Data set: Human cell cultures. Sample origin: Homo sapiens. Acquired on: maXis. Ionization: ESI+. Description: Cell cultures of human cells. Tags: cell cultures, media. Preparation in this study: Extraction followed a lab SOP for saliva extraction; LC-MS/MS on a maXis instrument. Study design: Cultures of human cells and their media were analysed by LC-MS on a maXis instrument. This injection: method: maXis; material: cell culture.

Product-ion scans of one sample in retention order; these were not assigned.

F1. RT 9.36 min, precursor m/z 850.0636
175.991 16
184.074 16
197.122 11
361.250 11
371.100 10
388.987 18
418.985 12
481.253 11
519.125 11
584.991 21
675.985 14
735.543 19
808.004 100
809.015 29

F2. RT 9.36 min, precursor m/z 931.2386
203.186 25
226.041 19
268.990 20
299.060 20
305.989 26
373.104 23
374.087 19
383.326 19
431.101 20
625.276 24
929.233 100
929.539 23
929.723 20
931.249 60

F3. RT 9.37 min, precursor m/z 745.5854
178.008 6
209.163 6
343.227 6
359.219 7
369.356 6
377.233 18
378.237 6
535.232 6
628.546 6
633.518 6
709.131 6
742.557 6
743.547 13
745.576 100

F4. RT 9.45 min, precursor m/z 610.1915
167.056 43
174.060 16
216.001 18
265.016 15
266.999 17
285.008 30
286.016 31
299.059 34
355.072 45
356.069 35
357.093 17
384.936 15
444.794 15
610.189 100

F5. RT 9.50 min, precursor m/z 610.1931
208.035 18
268.298 72
268.975 18
270.997 20
285.006 40
315.949 18
344.970 19
355.068 100
358.735 20
363.176 21
400.995 21
419.002 50
607.571 24
608.636 22

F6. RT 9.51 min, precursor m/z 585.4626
179.033 42
180.870 40
201.048 38
264.268 100
267.084 51
282.278 52
369.349 41
375.203 47
377.195 52
441.884 46
459.001 46
544.470 44
560.354 44
583.327 43

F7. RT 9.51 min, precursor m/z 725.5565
190.048 10
296.000 10
323.916 9
357.200 38
369.350 13
543.493 15
663.466 19
664.489 11
666.490 12
685.430 100
686.449 30
722.588 14
723.571 14
725.553 67

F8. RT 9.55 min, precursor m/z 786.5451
124.088 100
125.081 23
128.048 4
439.198 5
551.340 8
663.461 11
664.448 4
772.497 4
783.566 4

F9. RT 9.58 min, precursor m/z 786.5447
123.093 12
124.089 100
125.082 18
495.272 5
496.269 5
607.384 4
663.447 5

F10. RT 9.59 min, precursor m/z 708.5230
327.080 33
383.141 28
439.205 52
440.205 12
495.269 100
496.264 24
551.332 92
552.335 41
553.338 9
607.391 69
608.394 27
663.455 77
664.458 35
708.516 72

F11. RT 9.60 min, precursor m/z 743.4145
80.948 27
83.062 71
84.078 28
180.901 22
202.938 21
369.350 22
377.255 21
385.230 20
442.701 21
551.314 27
685.444 100
686.448 75
741.530 25
743.404 81

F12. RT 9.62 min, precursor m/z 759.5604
89.924 4
98.072 4
101.073 100
220.864 5
323.155 4
389.192 13
391.204 6
495.264 10
542.118 5
671.461 5
700.646 5
757.546 11
759.556 20

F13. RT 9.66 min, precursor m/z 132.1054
86.098 28
91.055 3
91.115 6
130.159 13
132.103 100

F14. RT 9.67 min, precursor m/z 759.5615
184.077 59
235.094 33
305.136 61
355.799 45
389.210 43
391.215 38
412.249 49
488.880 41
671.438 33
672.441 36
700.567 40
756.539 49
757.227 35
757.533 100

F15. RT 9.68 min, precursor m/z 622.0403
199.064 33
215.994 28
254.927 45
264.266 100
269.933 30
310.324 32
391.968 33
393.970 56
397.995 50
413.989 36
449.364 31
539.995 47
558.017 45
619.471 30

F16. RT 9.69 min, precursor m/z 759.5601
137.070 41
285.144 32
287.163 38
303.124 41
357.137 37
357.190 31
369.346 77
375.210 41
391.202 100
565.400 34
588.266 40
593.451 32
757.532 35
757.700 38

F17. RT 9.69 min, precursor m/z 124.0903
107.060 3
124.087 100

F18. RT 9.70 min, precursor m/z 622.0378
207.067 5
308.992 4
351.954 3
354.944 4
375.335 5
407.008 4
455.074 5
475.992 5
477.992 4
539.998 11
602.583 4
604.602 9
620.366 4
622.032 100

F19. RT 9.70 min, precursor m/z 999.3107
266.993 30
281.052 28
299.066 95
300.063 58
355.071 91
356.069 47
359.019 62
360.033 41
371.104 100
372.096 32
373.098 29
429.091 69
430.088 34
445.113 52

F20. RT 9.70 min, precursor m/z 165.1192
148.084 100

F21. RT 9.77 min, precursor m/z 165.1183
120.076 45
124.089 100

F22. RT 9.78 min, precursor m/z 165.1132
108.808 17
123.094 93
124.091 100

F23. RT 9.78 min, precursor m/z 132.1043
86.098 44
90.511 19
114.979 4
132.105 100

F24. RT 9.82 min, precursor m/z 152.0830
111.069 39
136.070 37
152.080 100

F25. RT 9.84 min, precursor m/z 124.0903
105.951 3
124.089 100

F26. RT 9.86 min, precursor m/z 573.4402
175.154 38
190.908 46
205.076 100
206.085 33
216.002 29
247.246 32
261.175 46
273.917 31
358.911 32
377.255 31
383.181 31
454.194 28
510.981 31
571.269 29

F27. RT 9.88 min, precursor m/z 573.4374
97.105 46
190.901 43
205.086 100
246.074 30
267.158 39
285.817 28
309.325 41
327.781 27
337.917 42
366.865 30
379.178 33
397.101 26
409.248 34
549.992 27

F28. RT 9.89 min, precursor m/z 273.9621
82.947 46
176.093 79
211.993 80
217.102 61
220.106 100
256.271 95

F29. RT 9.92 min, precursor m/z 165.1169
105.078 7
107.060 10
108.064 10
120.081 12
124.037 8
148.090 24
149.049 2
165.114 100

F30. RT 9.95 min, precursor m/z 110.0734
109.114 3
110.075 100

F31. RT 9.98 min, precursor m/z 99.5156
88.009 89
88.025 100
97.007 73
98.012 84

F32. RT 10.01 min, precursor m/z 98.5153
79.017 12
87.006 100
88.004 17
88.028 28

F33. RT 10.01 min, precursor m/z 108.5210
82.999 23
87.006 100
89.012 39
89.989 8
90.860 7
90.948 49
96.014 24
98.016 98
100.013 13

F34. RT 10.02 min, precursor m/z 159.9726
85.946 9
90.947 8
97.969 15
99.938 8
100.931 16
113.965 16
115.967 31
125.991 11
131.978 15
133.975 8
140.955 8
141.960 56
157.995 11
159.972 100
